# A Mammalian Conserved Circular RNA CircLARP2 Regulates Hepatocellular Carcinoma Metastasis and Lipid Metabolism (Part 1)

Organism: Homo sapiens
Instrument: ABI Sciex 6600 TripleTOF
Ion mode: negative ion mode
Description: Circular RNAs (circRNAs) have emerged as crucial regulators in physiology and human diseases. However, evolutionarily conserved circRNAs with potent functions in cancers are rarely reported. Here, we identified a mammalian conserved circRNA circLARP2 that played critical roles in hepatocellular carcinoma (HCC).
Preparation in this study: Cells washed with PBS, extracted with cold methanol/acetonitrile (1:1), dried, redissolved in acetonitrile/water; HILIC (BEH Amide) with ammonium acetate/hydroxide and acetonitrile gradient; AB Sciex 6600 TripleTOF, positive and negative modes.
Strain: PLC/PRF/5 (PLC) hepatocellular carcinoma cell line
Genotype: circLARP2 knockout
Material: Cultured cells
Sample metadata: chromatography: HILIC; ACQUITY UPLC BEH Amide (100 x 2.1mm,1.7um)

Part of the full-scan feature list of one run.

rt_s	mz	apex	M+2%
71	185.153	1.7e3	-
71	200.000	1.1e3	-
71	185.014	1.1e3	-
71	485.136	1.3e3	-
72	376.029	3.5e3	-
72	455.958	2.7e3	-
72	745.065	2.5e3	-
72	716.524	1.4e3	-
72	413.001	1.4e3	-
72	157.085	1.2e3	-
72	271.225	1.1e3	-
73	731.094	2.6e3	-
73	297.073	1.8e3	-
73	165.891	1.4e3	-
73	333.096	1.1e3	-
73	160.844	1.1e3	-
73	135.047	2.7e3	-
73	139.075	2.2e3	-
73	491.077	1.6e3	-
73	744.558	1.5e3	-
73	177.092	1.3e3	-
73	366.116	1.2e3	-
73	137.024	1.2e3	-
73	145.048	1.0e3	-
73	445.219	1.0e3	-
74	357.056	1.3e3	-
74	411.010	3.0e3	-
74	125.036	2.5e3	-
74	506.100	2.3e3	-
74	146.025	2.0e3	-
74	199.168	1.9e3	-
74	200.004	1.9e3	-
74	128.050	1.7e3	-
74	315.254	1.1e3	-
74	283.058	1.0e3	-
75	283.267	2.9e3	-
75	376.036	4.1e3	-
75	219.176	2.1e3	-
75	470.933	1.5e3	-
75	163.895	1.4e3	-
75	230.962	1.3e3	-
75	253.106	1.1e3	-
75	366.123	1.1e3	-
75	209.083	1.1e3	-
76	99.925	4.9e3	-
76	116.043	3.9e3	-
76	188.111	1.9e3	-
76	138.018	3.6e3	-
76	159.064	3.1e3	-
76	112.987	1.9e3	-
76	241.072	1.8e3	-
76	432.991	1.2e3	-
77	282.103	3.5e3	-
77	138.021	2.4e3	-
77	506.095	2.3e3	-
77	134.895	1.9e3	-
77	357.048	1.7e3	-
77	491.071	1.1e3	-
77	746.070	1.0e3	-
77	163.045	1.3e3	-
77	297.075	2.2e3	-
78	214.033	3.1e3	-
78	236.105	1.9e3	-
78	888.636	1.1e3	-
78	141.018	1.0e3	-
78	376.032	3.6e3	-
78	183.139	2.7e3	-
78	885.550	2.0e3	-
78	457.952	1.7e3	-
78	419.129	1.2e3	-
78	289.103	1.2e3	-
79	85.066	3.3e3	-
79	417.322	1.7e3	-
79	491.079	1.4e3	-
79	742.540	1.4e3	-
79	157.091	1.1e3	-
80	131.062	4.6e3	-
80	433.143	1.9e3	-
80	165.894	1.3e3	-
80	267.084	8.9e3	-
80	439.025	2.5e3	-
80	751.064	1.8e3	-
80	257.072	1.3e3	-
80	298.146	1.3e3	-
80	860.603	1.0e3	-
81	171.102	5.5e3	-
81	87.045	5.2e3	-
81	282.100	3.7e3	-
81	433.150	2.2e3	-
82	391.004	3.5e3	-
82	187.013	2.2e3	-
82	213.051	1.6e3	-
82	747.515	1.0e3	-
82	128.658	3.5e3	-
82	220.148	1.9e3	-
82	149.061	1.3e3	-
82	212.067	1.0e3	-
83	454.960	3.3e3	-
83	527.078	2.6e3	16
84	263.068	3.1e3	-
84	146.965	2.6e3	-
84	200.003	1.3e3	-
84	767.045	1.2e3	-
84	335.114	1.1e3	-
84	505.093	6.7e3	-
84	263.063	3.2e3	-
85	351.949	2.9e3	-
85	152.034	1.9e3	-
85	183.002	1.6e3	-
85	257.079	1.4e3	-
85	136.044	1.3e3	-
85	485.139	1.3e3	-
85	746.517	1.1e3	-
85	457.960	1.1e3	-
85	85.029	1.0e3	-
86	255.235	2.6e3	-
87	731.095	2.1e3	-
87	289.100	1.4e3	-
87	236.106	1.4e3	-
87	506.096	2.4e3	-
87	213.053	2.1e3	-
87	413.003	2.0e3	-
87	517.161	1.4e3	-
88	283.263	2.3e3	-
88	745.058	2.0e3	-
88	172.993	2.0e3	-
88	293.136	1.5e3	-
88	158.124	1.2e3	-
88	356.048	6.3e3	-
88	233.156	3.4e3	-
88	265.147	2.4e3	-
88	138.022	2.4e3	-
88	236.102	1.7e3	-
88	366.119	1.6e3	-
88	333.085	1.4e3	-
88	189.011	1.3e3	-
88	122.975	1.2e3	-
89	439.031	3.1e3	-
89	454.959	2.5e3	-
89	731.080	2.5e3	-
89	453.999	2.1e3	17
89	371.064	1.4e3	-
89	883.531	1.2e3	-
89	221.081	1.1e3	-
89	159.063	4.0e3	-
89	454.005	1.7e3	-
89	149.062	1.6e3	-
89	284.123	1.5e3	-
89	112.987	1.1e3	-
89	460.009	1.3e3	-
89	122.974	1.2e3	-
90	121.029	8.7e3	-
90	528.080	1.5e3	-
90	223.030	1.5e3	-
90	120.045	1.4e3	-
90	745.555	1.4e3	-
90	228.031	1.2e3	-
90	485.134	1.2e3	-
91	187.010	1.6e3	-
91	357.051	1.5e3	-
91	747.520	1.4e3	-
91	166.051	8.8e3	-
91	365.114	6.8e3	-
91	131.060	2.0e3	-
92	144.048	3.0e3	-
92	211.059	2.5e3	-
92	527.077	2.3e3	-
92	745.072	2.3e3	-
92	87.045	2.1e3	-
92	751.071	2.0e3	-
92	219.175	2.0e3	-
92	141.016	1.6e3	-
92	137.027	1.2e3	-
93	215.168	1.0e3	-
93	351.945	3.2e3	-
93	377.035	2.2e3	-
93	371.057	1.1e3	-
93	460.001	1.1e3	-
95	411.007	6.8e3	-
95	248.972	4.0e3	-
95	413.003	2.9e3	-
95	163.024	2.1e3	-
95	241.074	1.7e3	-
95	403.051	1.3e3	-
96	187.133	1.7e3	-
96	293.173	1.6e3	-
96	885.550	1.5e3	-
96	267.086	7.2e3	-
96	187.040	2.9e3	-
96	283.263	2.8e3	-
96	432.989	2.3e3	-
96	147.031	1.8e3	-
96	447.131	1.5e3	-
96	211.037	1.5e3	-
96	248.081	1.2e3	-
96	165.037	1.1e3	-
96	492.079	1.1e3	-
96	369.044	1.1e3	-
97	376.030	5.6e3	-
97	180.033	5.4e3	-
